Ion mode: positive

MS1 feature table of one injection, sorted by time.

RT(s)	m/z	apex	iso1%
24	146.027	2.3e4	-
24	327.071	2.1e4	-
24	259.137	2.0e4	26
24	150.077	1.9e4	-
24	603.308	1.8e4	-
24	431.047	1.8e4	-
24	219.135	1.6e4	-
24	170.075	1.4e4	-
24	125.071	1.2e4	-
24	112.050	1.2e4	-
24	173.092	1.1e4	-
24	263.091	1.1e4	-
24	187.109	1.0e4	-
24	136.062	9.9e3	-
24	341.049	9.5e3	-
24	325.055	9.2e3	-
24	249.110	8.8e3	-
24	302.154	8.7e3	-
24	139.086	8.4e3	-
24	330.061	8.3e3	-
24	405.204	7.7e3	-
24	431.240	7.7e3	-
24	357.082	6.9e3	-
24	324.061	6.9e3	-
24	188.129	6.4e3	-
24	432.231	5.5e3	-
24	373.075	5.5e3	-
24	189.124	1.8e4	-
24	267.062	6.2e3	-
24	100.020	5.5e3	-
24	145.049	8.4e3	-
25	254.011	7.9e3	-
25	175.255	1.7e4	-
26	316.997	9.7e3	-
26	161.980	8.3e3	-
27	193.930	8.3e3	-
27	292.200	8.1e3	-
27	248.962	6.7e3	-
27	136.932	2.6e4	-
28	313.019	5.8e3	-
28	270.955	1.3e4	-
29	195.970	1.8e4	-
29	218.983	1.1e4	-
29	172.977	6.5e3	-
29	265.026	1.1e4	-
30	110.008	1.5e4	-
30	128.951	1.5e4	-
31	143.996	2.7e4	-
31	141.958	1.7e4	-
31	236.073	9.0e3	-
31	128.019	7.6e3	-
31	97.991	3.0e4	-
31	141.000	1.7e4	-
31	77.038	1.3e4	-
31	194.155	1.2e4	-
31	151.035	6.8e3	-
32	202.038	2.0e4	-
32	277.100	1.3e4	-
32	160.132	8.0e3	-
32	291.127	7.5e3	-
32	268.060	3.2e4	-
32	222.037	1.0e4	-
32	181.009	8.2e3	-
32	385.135	5.6e3	-
32	273.653	5.5e3	-
33	203.148	4.8e4	-
33	196.986	4.0e4	-
33	267.059	4.0e4	-
33	189.122	3.3e4	-
33	192.009	2.4e4	-
33	259.134	2.3e4	26
33	517.260	2.2e4	22
33	210.017	1.8e4	-
33	431.042	1.7e4	16
33	259.022	1.2e4	-
33	150.981	1.2e4	-
33	211.105	1.1e4	-
33	390.986	1.1e4	-
33	283.034	1.1e4	-
33	96.007	9.3e3	-
33	209.056	8.9e3	-
33	146.026	8.0e3	-
33	368.990	7.9e3	-
33	186.112	6.8e3	-
33	207.981	6.7e3	-
33	126.092	6.3e3	-
33	177.547	5.9e3	-
33	329.028	5.8e3	-
33	327.066	2.3e4	11
33	112.050	2.2e4	-
33	319.009	1.6e4	-
33	324.057	1.4e4	-
33	228.081	1.2e4	-
33	331.046	1.2e4	-
33	262.130	4.2e4	-
33	139.086	9.8e3	-
33	173.011	7.8e3	-
34	201.007	3.1e4	-
34	110.013	2.9e4	-
34	237.027	2.8e4	-
34	113.963	2.5e4	7
34	226.961	2.5e4	-
34	152.002	2.3e4	-
34	110.974	2.2e4	-
34	170.012	2.1e4	-
34	309.049	1.7e4	10
34	128.986	1.7e4	-
34	188.022	1.6e4	-
34	136.024	1.5e4	-
34	297.014	1.3e4	-
34	252.988	9.3e3	-
34	232.119	8.6e3	-
34	280.136	7.8e3	-
34	154.034	5.6e3	-
34	145.049	8.8e3	-
34	204.380	5.9e3	-
34	346.997	1.2e4	-
34	337.056	3.0e4	11
34	285.981	1.1e4	-
34	96.044	7.8e3	-
34	302.970	5.6e3	-
35	87.026	1.0e4	-
35	422.017	6.6e3	-
35	249.046	5.7e3	-
35	265.023	3.3e4	-
35	313.050	7.6e3	-
35	308.063	6.1e3	-
35	460.084	6.1e3	25
35	300.012	5.7e3	-
35	340.016	6.7e3	-
36	409.001	4.4e4	11
36	120.019	1.2e4	7
36	224.039	1.1e4	-
36	341.056	8.8e3	-
36	288.027	7.0e3	28
36	140.067	6.0e3	-
36	216.017	5.9e3	-
36	110.034	5.2e4	-
36	357.036	5.0e4	16
36	311.030	4.2e4	-
36	374.025	3.4e4	15
36	193.003	3.1e4	-
36	205.021	2.6e4	22
36	237.989	1.6e4	-
36	295.060	1.5e4	-
36	156.019	1.4e4	14
36	236.970	1.1e4	-
36	138.671	1.1e4	-
36	401.063	1.1e4	-
36	358.046	9.7e3	-
36	292.001	8.5e3	27
36	327.001	7.1e3	-
36	94.040	6.8e3	-
36	347.007	5.5e3	-
36	117.518	8.5e3	-
36	108.514	7.8e3	-
37	226.961	6.3e3	-
37	166.071	2.1e4	-
38	110.008	1.6e4	-
38	293.118	6.2e3	31
38	214.917	5.8e3	-
38	547.280	5.5e3	28
38	156.041	5.5e3	-
39	140.990	6.7e3	-
40	455.950	9.1e3	-
40	278.020	8.5e3	-
40	293.017	8.5e3	-
41	172.014	2.8e4	13
41	288.962	1.9e4	-
41	297.042	1.5e4	-
41	181.020	1.4e4	14
41	255.003	9.6e3	-
41	327.043	7.2e3	-
41	350.058	6.5e3	31
41	257.063	6.4e3	-
41	237.995	6.3e3	-
41	116.510	6.0e3	-
41	440.990	5.6e3	-
41	510.010	2.4e4	17
41	366.035	2.2e4	17
41	449.072	2.2e4	21
41	232.013	2.0e4	-
41	472.063	1.9e4	-
41	361.030	1.6e4	14
41	338.041	1.5e4	-
41	297.038	1.5e4	-
41	487.020	1.2e4	22
41	418.001	1.2e4	10
41	358.995	1.0e4	-
41	84.044	9.8e3	-
41	167.996	9.6e3	-
41	389.025	8.8e3	-
41	494.034	8.7e3	-
41	135.028	8.6e3	-
41	336.002	8.1e3	-
41	426.079	7.5e3	32
41	229.973	7.2e3	-
41	270.027	7.1e3	-
41	495.049	6.8e3	-
41	344.021	6.0e3	-
41	532.999	5.6e3	-
41	273.038	1.2e4	-
41	221.014	1.2e4	18
41	269.529	1.1e4	-
41	241.153	8.7e3	-
41	125.516	8.3e3	-
41	209.021	7.0e3	-
41	304.049	6.3e3	17
41	252.965	6.2e3	-
41	395.013	5.7e3	-
41	315.048	5.5e3	-
42	250.025	1.4e4	-
42	227.032	7.9e3	-
42	198.024	6.0e3	22
44	174.992	1.0e4	-
44	128.950	1.7e4	-
44	281.086	6.2e3	-
45	97.991	1.8e4	-
45	142.975	7.9e3	-
45	160.986	6.4e3	-
45	128.019	1.5e4	-
47	206.048	5.2e4	8
47	159.968	8.3e3	-
47	188.038	5.8e3	-
47	318.165	7.0e3	18
48	188.035	6.2e3	-
48	264.051	2.5e4	-
48	162.529	2.3e4	13
48	346.018	1.4e4	-
48	192.007	1.3e4	-
48	380.997	1.2e4	11
48	347.038	1.1e4	-
48	171.534	3.2e4	12
48	313.051	2.3e4	22
48	386.083	6.5e3	34
48	180.540	5.9e3	-
48	218.151	5.6e3	-
49	405.058	1.5e4	31
49	210.017	1.0e4	-
49	196.986	9.2e3	-
49	412.980	5.9e3	-
49	590.088	5.5e3	-
49	203.007	1.1e4	-
49	152.056	3.6e4	-
49	364.064	6.6e3	-
50	283.024	1.6e4	-
50	573.097	1.1e4	30
50	373.563	6.1e3	17
50	625.061	5.6e3	27
50	527.092	1.1e4	20
51	708.165	1.5e4	29
51	562.066	1.3e4	28
51	645.169	1.6e4	27
51	683.116	1.4e4	29
51	746.112	1.1e4	34
51	448.117	1.0e4	30
51	483.077	8.5e3	40
51	510.101	8.4e3	-
51	204.063	3.8e4	8
51	118.065	3.5e4	-
51	103.054	1.0e4	-
51	109.064	9.9e3	-
51	117.057	9.5e3	-
51	77.038	7.5e3	-
51	326.123	7.2e3	-
51	107.049	6.3e3	-
51	451.573	5.7e3	51
51	401.103	4.7e4	16
51	121.064	2.8e4	-
51	499.069	8.1e3	24
51	582.174	7.5e3	-
51	620.120	7.0e3	30
52	317.999	1.6e4	11
52	220.026	8.1e3	-
54	351.122	1.4e4	17
54	432.237	2.2e4	19
54	301.143	1.7e4	-
54	347.149	1.5e4	21
54	319.152	1.2e4	-
54	399.111	1.0e4	20
54	470.183	6.6e3	23
55	216.056	4.4e4	9
55	405.189	7.8e3	25
55	344.056	7.0e3	-
55	364.139	5.6e3	-
55	189.007	3.0e4	7
55	322.076	7.4e3	-
55	173.029	7.1e3	21
55	274.097	6.6e3	-
55	272.960	5.6e3	-
56	279.092	7.2e3	-
57	233.112	1.3e4	-
57	160.985	6.2e3	-
57	176.036	7.9e3	-
59	267.059	9.5e3	-
59	399.113	3.5e4	12
59	364.138	1.5e4	13
59	200.076	1.3e4	-
59	623.260	1.0e4	26
59	302.151	9.5e3	-
59	301.644	9.1e3	-
59	268.020	8.4e3	-
59	320.115	5.9e3	33
59	470.184	4.8e4	16
59	319.153	4.7e4	-
59	454.216	1.9e4	26
59	416.259	1.7e4	27
59	462.199	1.3e4	55
59	317.114	1.1e4	14
59	331.172	1.1e4	29
59	488.195	1.1e4	19
59	385.662	1.0e4	37
59	516.191	8.0e3	22
59	568.151	7.2e3	24
59	470.687	6.9e3	14
59	385.096	6.7e3	-
59	421.095	6.7e3	20
59	451.210	6.5e3	47
59	601.279	6.3e3	27
59	232.026	6.2e3	-
59	342.166	6.0e3	25
59	303.175	5.9e3	25
60	234.065	1.3e4	-
60	233.046	9.9e3	-
60	360.181	6.9e3	-
60	323.125	6.4e3	-
61	300.006	7.6e3	-
61	215.923	3.5e4	-
61	88.953	2.6e4	-
61	198.941	1.7e4	-
61	77.038	1.7e4	-
61	273.955	1.1e4	-
61	194.153	1.1e4	-
61	91.053	9.3e3	-
61	252.041	8.4e3	-
61	151.035	6.7e3	-
61	280.096	6.0e3	-
64	267.059	6.4e3	-
65	127.049	1.9e4	-
65	211.004	6.2e3	-
66	189.007	1.3e4	10
69	298.040	7.2e3	-
69	311.122	5.8e3	19
70	276.143	1.2e4	-
72	158.961	6.7e3	-
72	156.041	6.1e3	18
73	130.966	1.4e4	-
74	255.942	7.0e3	-
75	268.103	2.0e4	12
75	136.062	1.0e4	-
77	348.069	1.1e4	12
77	203.080	8.6e3	-
78	218.142	2.2e4	-
78	141.958	2.8e4	-
79	298.042	7.6e3	-
79	257.975	5.6e3	-
82	110.008	2.7e4	-
83	273.955	1.1e4	-
83	218.151	9.4e3	-
87	306.080	2.3e4	-
88	284.099	1.2e4	-
88	322.054	8.1e3	-
88	559.150	3.3e4	18
88	353.039	1.2e4	-
88	159.027	1.1e4	-
88	220.999	8.8e3	11
88	229.152	6.8e3	13
91	215.923	3.2e4	-
91	241.981	3.0e4	-
91	362.890	2.3e4	-
91	88.952	2.0e4	-
91	141.000	1.7e4	-
91	77.038	1.5e4	-
91	299.049	1.3e4	-
91	88.022	1.1e4	-
91	100.112	1.1e4	-
91	318.879	1.0e4	-
91	194.153	9.7e3	10
91	350.836	8.5e3	-
91	231.907	8.3e3	-
91	375.199	8.3e3	-
91	280.097	8.0e3	-
91	220.874	7.9e3	-
91	368.847	5.9e3	-
92	257.975	5.9e3	-
92	316.051	5.5e3	-
93	158.027	2.7e4	-
93	255.942	7.0e3	-
94	257.979	6.1e3	-
95	279.092	6.1e3	-
97	255.942	6.6e3	-
99	173.078	1.9e4	-
100	159.968	9.4e3	-
101	290.944	7.7e3	-
102	218.151	1.0e4	-
102	255.945	6.9e3	-
103	236.070	2.8e4	-
103	128.019	2.1e4	-
103	298.041	7.7e3	-
103	220.023	7.4e3	-
